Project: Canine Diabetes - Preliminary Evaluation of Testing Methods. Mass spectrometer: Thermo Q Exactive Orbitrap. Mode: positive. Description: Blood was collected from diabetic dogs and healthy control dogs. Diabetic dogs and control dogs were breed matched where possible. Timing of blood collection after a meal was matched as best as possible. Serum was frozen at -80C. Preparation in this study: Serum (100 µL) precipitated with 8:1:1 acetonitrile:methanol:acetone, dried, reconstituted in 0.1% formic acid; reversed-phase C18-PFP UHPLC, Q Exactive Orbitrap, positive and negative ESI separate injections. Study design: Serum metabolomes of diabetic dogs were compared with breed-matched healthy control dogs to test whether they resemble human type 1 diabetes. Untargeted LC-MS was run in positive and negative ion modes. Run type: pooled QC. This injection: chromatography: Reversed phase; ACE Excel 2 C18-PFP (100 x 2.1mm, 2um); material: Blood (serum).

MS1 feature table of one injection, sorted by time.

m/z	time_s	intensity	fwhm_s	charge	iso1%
81.5204	891	5.0e5	2	-	-
377.3249	891	3.5e5	7	1	27
394.3516	891	1.1e6	7	1	23
399.3069	891	5.6e5	7	1	27
89.5066	893	1.1e6	5	-	-
89.0081	893	5.5e5	3	-	-
91.0083	894	3.4e5	2	-	-
92.5031	894	3.1e5	7	-	-
89.0080	894	5.5e5	1	-	-
92.5030	894	2.7e5	1	-	-
275.2571	895	2.5e5	3	-	-
350.3254	895	8.7e5	10	-	-
304.2982	895	3.3e5	2	-	-
91.0083	895	3.3e5	3	-	-
297.2402	895	3.0e5	3	-	-
110.9907	895	2.6e5	1	-	-
120.0253	896	9.3e5	6	-	-
111.0385	896	9.8e5	7	-	-
355.2806	896	7.4e5	8	-	-
71.0853	896	3.6e5	2	-	-
574.5749	896	2.5e5	3	-	-
333.2983	896	4.0e5	8	1	32
110.0229	896	3.9e5	5	-	-
84.0574	896	2.5e5	4	-	-
121.0230	897	4.3e5	6	-	-
81.5204	897	4.2e5	2	-	-
84.0637	897	1.4e6	11	-	-
92.5031	897	3.3e5	1	-	-
89.5066	898	1.0e6	3	-	-
81.5204	898	4.2e5	1	-	-
91.0083	899	3.2e5	2	-	-
242.1786	899	3.8e5	2	-	-
90.5258	899	5.2e5	7	-	-
89.0081	900	5.6e5	7	-	-
81.5204	900	4.6e5	1	-	-
85.0759	900	5.4e5	2	-	-
70.9909	900	2.5e5	7	-	-
91.0084	900	3.2e5	3	-	-
91.5044	901	2.0e6	5	-	-
89.5066	901	9.6e5	2	-	-
91.0080	902	3.3e5	1	-	-
89.5066	903	8.9e5	1	-	-
199.1687	903	5.0e5	3	1	15
89.5066	904	9.3e5	1	-	-
89.0081	904	5.3e5	2	-	-
91.0083	904	3.8e5	3	-	-
85.0760	905	5.4e5	1	-	-
91.0084	906	3.7e5	3	-	-
89.0081	906	5.2e5	2	-	-
90.5258	906	4.3e5	2	-	-
89.5066	906	9.5e5	3	-	-
349.1997	907	3.7e5	2	1	23
371.1817	907	4.7e5	2	1	24
89.5066	908	8.9e5	4	-	-
90.5258	908	4.2e5	68	-	-
300.2887	908	3.1e5	3	1	23
89.0080	908	4.6e5	1	-	-
81.5204	909	4.2e5	3	-	-
280.2626	911	2.4e5	3	1	21
89.0080	911	4.8e5	3	-	-
81.5203	912	3.3e5	1	-	-
438.2837	912	2.4e5	2	1	26
125.0958	912	4.8e5	2	1	7
443.2392	912	4.8e5	2	1	32
85.0759	913	6.3e5	1	-	-
89.0081	913	4.9e5	3	-	-
92.5031	913	3.2e5	10	-	-
85.0759	914	3.1e5	1	-	-
407.2779	915	6.7e5	2	1	22
91.0083	915	3.4e5	6	-	-
429.2600	915	3.4e5	2	1	29
85.0759	915	5.7e5	1	-	-
92.5031	915	3.4e5	6	-	-
81.5204	916	3.9e5	2	-	-
110.9878	916	2.8e5	4	-	-
89.5066	916	8.4e5	1	-	-
89.0081	917	4.9e5	3	-	-
356.3511	917	2.6e5	2	-	-
85.0760	918	4.3e5	1	-	-
89.5065	918	8.5e5	1	-	-
81.5204	918	3.4e5	2	-	-
91.0083	918	3.4e5	2	-	-
89.5066	919	7.9e5	1	-	-
110.9891	919	3.3e5	36	-	-
452.2391	920	4.0e5	10	-	-
998.2882	920	3.1e5	48	-	-
85.0760	920	6.7e5	1	-	-
999.2889	921	3.2e5	39	-	-
92.5031	922	3.1e5	3	-	-
89.0081	922	5.4e5	2	-	-
81.5204	922	3.4e5	3	-	-
85.0760	922	3.0e5	1	-	-
356.3511	922	2.8e5	3	1	28
89.0081	923	4.6e5	1	-	-
89.5066	923	8.2e5	1	-	-
89.0081	924	4.6e5	3	-	-
81.5203	924	3.4e5	2	-	-
85.0759	925	4.9e5	1	-	-
85.0759	926	1.4e6	1	1	5
91.0083	926	3.7e5	3	-	-
113.0704	926	3.3e5	1	-	-
103.0864	926	2.8e5	1	-	-
89.0080	927	4.7e5	1	-	-
85.0759	928	4.3e5	1	-	-
92.5031	929	3.1e5	2	-	-
89.0080	929	5.2e5	2	-	-
89.5066	929	8.1e5	2	-	-
91.0083	929	3.5e5	2	-	-
81.5204	930	3.5e5	6	-	-
92.5031	930	3.1e5	7	-	-
85.0759	930	2.5e5	1	-	-
89.5066	931	8.2e5	1	-	-
91.0083	931	3.5e5	3	-	-
89.5066	931	8.5e5	1	-	-
89.0081	932	5.4e5	3	-	-
85.0759	932	5.6e5	1	-	-
85.0760	933	7.5e5	1	-	-
109.0225	933	4.8e5	1	-	-
89.5066	934	8.8e5	2	-	-
89.5066	934	8.1e5	5	-	-
81.5203	935	2.8e5	1	-	-
91.0083	936	3.5e5	2	-	-
89.0081	936	5.1e5	1	-	-
81.5204	936	3.4e5	2	-	-
85.0760	937	1.0e6	1	-	-
89.0081	938	4.7e5	4	-	-
85.0760	938	1.2e6	1	-	-
113.0704	938	3.1e5	1	-	-
284.9099	938	3.1e5	196	-	-
371.1001	940	7.7e5	3	1	32
81.5204	940	2.8e5	4	-	-
559.1302	940	8.2e5	3	1	51
519.1378	940	4.3e5	3	1	54
92.5031	940	3.1e5	4	-	-
85.0760	940	5.7e5	1	-	-
91.0083	941	4.0e5	7	-	-
85.0760	942	1.4e6	1	1	4
89.0081	943	4.7e5	1	-	-
109.0225	943	5.1e5	29	-	-
92.5031	943	3.3e5	4	-	-
81.5203	943	3.0e5	2	-	-
85.0759	944	5.3e5	1	-	-
89.5066	944	8.3e5	5	-	-
81.5203	945	3.3e5	2	-	-
85.0759	945	4.7e5	1	-	-
89.5066	946	8.0e5	2	-	-
270.2782	946	3.0e5	3	-	-
89.0081	947	5.1e5	3	-	-
367.1879	947	3.1e5	3	1	20
81.5203	947	2.9e5	3	-	-
89.5066	947	9.2e5	2	-	-
89.0080	947	4.2e5	1	-	-
103.0864	947	3.3e5	1	-	-
85.0759	948	1.5e6	1	-	-
113.0704	948	5.9e5	1	-	-
128.1181	948	4.2e5	1	-	-
126.1025	948	3.1e5	1	-	-
127.1115	948	4.6e5	3	-	-
427.2445	949	5.5e5	2	1	30
422.2889	949	4.5e5	3	1	28
92.5031	949	3.3e5	6	-	-
405.2624	949	3.1e5	3	1	27
118.0279	949	3.2e5	205	-	-
85.0760	949	1.3e6	1	1	3
89.5065	949	8.0e5	1	-	-
81.5203	950	3.1e5	2	-	-
89.0081	950	5.1e5	2	-	-
113.0704	950	3.8e5	1	-	-
103.0501	950	3.3e5	232	-	-
103.0864	950	2.5e5	3	-	-
91.0084	950	3.9e5	5	-	-
113.0704	951	2.5e5	1	-	-
85.0759	952	6.7e5	1	-	-
89.5066	952	7.1e5	2	-	-
91.0083	952	3.9e5	4	-	-
85.0760	953	4.6e5	1	-	-
89.5066	954	7.7e5	3	-	-
89.0081	954	4.9e5	3	-	-
113.0704	955	2.9e5	1	-	-
91.0083	955	3.7e5	4	-	-
92.5031	956	3.2e5	3	-	-
85.0759	956	3.0e5	1	-	-
89.0081	957	4.4e5	1	-	-
85.0760	958	6.3e5	1	-	-
81.5204	958	3.1e5	10	-	-
89.5066	959	8.2e5	3	-	-
111.0525	959	2.8e5	2	-	-
92.5031	959	3.6e5	5	-	-
256.2626	960	1.6e6	3	1	16
85.0760	960	2.0e6	1	-	-
113.0704	960	3.8e5	1	-	-
103.0864	960	3.4e5	2	-	-
81.0447	960	2.8e5	1	-	-
89.0081	960	4.6e5	2	-	-
91.0082	961	4.0e5	1	-	-
74.0600	961	2.7e5	2	-	-
315.2520	962	7.7e5	3	1	21
337.2338	962	3.5e5	3	1	20
110.9894	962	3.5e5	30	-	-
85.0759	962	3.8e5	1	-	-
89.0081	962	4.4e5	3	-	-
81.5204	963	2.9e5	3	-	-
255.6446	964	4.8e5	3	2	31
89.0081	964	4.5e5	3	-	-
81.5203	964	2.6e5	1	-	-
110.0714	964	6.5e5	1	-	-
113.0704	964	4.9e5	1	-	-
128.1180	964	3.4e5	1	-	-
126.1025	964	2.7e5	1	-	-
111.0912	964	2.5e5	1	-	-
140.0815	964	2.5e5	1	-	-
85.0759	964	1.9e6	1	-	-
89.5065	964	7.6e5	2	-	-
99.0552	964	4.0e5	2	-	-
87.0916	964	2.8e5	1	-	-
89.5066	966	7.3e5	2	-	-
85.0760	966	6.1e5	1	-	-
89.0081	967	3.5e5	1	-	-
128.1182	968	2.7e5	2	-	-
127.1115	968	5.0e5	3	-	-
89.0081	968	4.0e5	2	-	-
81.5204	968	2.9e5	5	-	-
85.0760	969	1.3e6	1	-	-
92.5031	969	3.4e5	7	-	-
74.0600	969	2.6e5	6	-	-
91.0083	969	4.0e5	4	-	-
81.5204	969	2.8e5	2	-	-
89.5066	970	7.2e5	3	-	-
91.0083	970	3.9e5	2	-	-
256.9151	970	2.9e5	137	-	-
89.5066	971	7.3e5	1	-	-
110.9909	971	2.8e5	5	-	-
85.0760	971	9.0e5	1	-	-
109.0225	971	4.7e5	1	-	-
89.5066	971	7.2e5	2	-	-
81.5204	971	3.0e5	4	-	-
100.5099	972	1.0e6	245	-	-
92.5031	972	3.8e5	2	-	-
436.2301	972	3.5e5	82	1	16
85.0760	972	7.6e5	1	-	-
89.0081	972	4.5e5	4	-	-
89.5066	973	7.3e5	3	-	-
337.1660	973	1.1e6	3	-	-
339.1612	973	4.1e5	3	-	-
89.0081	974	4.4e5	2	-	-
92.5031	974	3.4e5	3	-	-
85.0760	975	4.3e5	1	-	-
111.0531	976	2.7e5	2	-	-
89.0081	976	4.5e5	1	-	-
91.0084	976	4.3e5	6	-	-
92.5031	976	3.3e5	1	-	-
81.5204	976	2.8e5	2	-	-
89.5066	976	8.2e5	4	-	-
85.0760	976	9.7e5	1	-	-
89.0081	976	4.4e5	2	-	-
85.0760	977	1.1e6	1	-	-
111.0508	977	3.5e5	99	-	-
370.3538	978	5.4e5	128	-	-
91.0084	978	4.1e5	2	-	-
81.5203	978	3.0e5	1	-	-
282.2783	978	1.0e6	6	-	-
92.5031	978	3.5e5	2	-	-
110.9907	979	2.9e5	2	-	-
467.3156	979	3.6e5	24	-	-
91.0081	979	3.5e5	1	-	-
89.5065	980	7.4e5	1	-	-
85.0760	980	1.0e6	1	-	-
81.5204	980	2.9e5	4	-	-
113.0704	980	2.5e5	1	-	-
286.2282	980	7.1e5	3	1	25
269.2255	980	5.6e5	3	1	21
89.5066	982	7.3e5	2	-	-
85.0759	983	1.3e6	1	1	5
113.0705	983	3.8e5	1	-	-
103.0864	983	2.5e5	2	-	-
89.5066	983	7.2e5	1	-	-
90.5043	983	5.3e5	194	-	-
91.0084	983	4.5e5	6	-	-
111.0528	983	2.9e5	3	-	-
85.0760	983	7.0e5	1	-	-
110.9890	983	3.7e5	25	-	-
89.5066	984	7.2e5	3	-	-
92.5035	984	3.0e5	2	-	-
92.5031	985	3.5e5	7	-	-
89.0081	985	4.2e5	2	-	-
85.0760	985	1.0e6	1	-	-
81.5204	986	3.1e5	7	-	-
89.0081	986	4.3e5	1	-	-
85.0759	988	1.1e6	1	-	-
113.0704	988	2.5e5	1	-	-
85.0760	988	7.0e5	1	-	-
89.0081	989	4.2e5	2	-	-
91.0083	989	4.1e5	3	-	-
89.5066	989	7.8e5	2	-	-
113.0704	990	2.9e5	1	-	-
85.0760	990	1.3e6	1	-	-
91.0082	990	4.5e5	1	-	-
85.0759	991	3.8e5	1	-	-
91.0082	991	3.6e5	1	-	-
113.0704	991	3.5e5	1	-	-
89.0081	992	3.8e5	3	-	-
81.5204	992	2.6e5	1	-	-
91.0084	994	3.9e5	5	-	-
111.0534	994	2.5e5	2	-	-
89.5066	994	8.1e5	8	-	-
92.5031	994	3.4e5	5	-	-
81.5204	995	2.9e5	2	-	-
113.5180	995	4.5e5	258	-	-
369.3505	995	1.8e6	133	-	-
413.2649	997	4.5e5	6	1	27
92.5031	997	3.3e5	5	-	-
81.5204	997	3.3e5	2	-	-
149.0227	997	2.8e5	7	-	-
285.6446	998	2.9e5	6	2	36
391.2829	998	2.0e6	6	1	25
91.0083	998	4.3e5	4	-	-
358.3667	1000	4.4e5	6	1	27
89.5065	1000	8.8e5	2	-	-
89.0080	1000	3.9e5	3	-	-
110.9890	1001	3.4e5	3	-	-
628.1934	1001	2.2e6	3	1	56
633.1482	1001	8.3e5	2	1	55
89.5065	1002	8.3e5	1	-	-
92.5031	1002	3.4e5	3	-	-
111.0503	1002	3.4e5	2	-	-
114.0163	1003	1.2e6	242	-	-
91.0083	1003	4.3e5	3	-	-
81.5204	1003	3.4e5	5	-	-
89.0080	1004	3.8e5	3	-	-
141.9830	1004	3.0e5	205	-	-
92.5030	1005	3.7e5	2	-	-
89.5065	1006	9.2e5	7	-	-
81.5203	1006	3.5e5	4	-	-
88.0756	1006	2.8e5	48	-	-
228.1950	1006	3.5e5	3	1	14
92.5031	1006	3.3e5	12	-	-
91.0083	1007	4.4e5	2	-	-
143.0812	1008	3.7e5	114	-	-
139.9876	1008	7.9e5	205	-	-
134.5294	1008	5.1e5	26	-	-
89.0080	1008	3.9e5	4	-	-
81.5203	1008	3.3e5	2	-	-
133.5296	1009	2.0e6	27	-	-
109.0225	1009	6.1e5	49	-	-
91.0083	1010	3.6e5	2	-	-
188.9779	1010	3.6e5	124	-	-
81.5203	1011	3.0e5	1	-	-
111.0506	1011	3.1e5	3	-	-
228.0067	1012	1.0e6	26	-	-
81.5203	1012	3.2e5	1	-	-
110.9894	1012	3.2e5	3	-	-
81.5203	1013	3.1e5	1	-	-
88.0756	1013	3.0e5	8	-	-
102.0742	1013	5.0e5	23	-	-
89.0081	1014	3.3e5	6	-	-
91.0083	1014	3.9e5	3	-	-
103.9550	1015	2.7e5	30	-	-
125.0820	1015	5.8e5	115	-	-
81.5203	1015	3.5e5	2	-	-
111.0509	1015	3.2e5	1	-	-
181.0140	1015	3.4e5	84	-	-
143.9583	1015	2.9e5	139	-	-
215.9827	1016	3.5e5	26	-	-
81.5203	1016	2.8e5	1	-	-
110.9893	1016	2.9e5	6	-	-
270.3146	1017	2.8e5	5	-	-
133.0326	1017	1.5e6	36	-	-
81.5203	1017	3.2e5	1	-	-
88.0756	1017	3.1e5	6	-	-
145.9850	1017	3.3e5	28	-	-
123.0914	1017	3.2e5	36	-	-
89.0080	1018	3.2e5	2	-	-
111.0515	1018	3.0e5	2	-	-
92.5030	1018	3.0e5	2	-	-
81.5203	1018	3.4e5	2	-	-
247.1658	1019	1.7e6	92	-	-
165.1131	1019	5.6e5	89	-	-
74.0964	1019	3.1e5	20	-	-
92.5031	1020	3.1e5	1	-	-
140.9954	1020	2.9e5	204	-	-
109.0758	1021	1.4e6	4	-	-
136.0866	1021	1.3e6	3	-	-
117.0656	1021	1.3e6	2	-	-
148.0866	1021	1.3e6	5	-	-
100.0391	1021	1.2e6	2	-	-
152.0816	1021	6.0e5	5	-	-
74.0600	1021	5.9e5	22	1	5
154.0973	1021	4.2e5	3	-	-
181.1076	1021	3.1e5	3	1	9
139.0739	1021	2.9e5	4	-	-
175.0980	1021	2.8e5	1	-	-
98.0712	1021	1.8e6	4	-	-
138.1023	1021	4.5e5	4	-	-
114.0681	1021	2.7e5	3	-	-
192.0999	1022	1.6e6	4	1	8
100.0629	1022	9.3e5	4	-	-
200.0924	1022	3.8e5	5	-	-
162.0900	1022	3.2e5	3	-	-
123.0552	1022	9.4e5	3	-	-
166.0971	1022	9.9e5	87	-	-
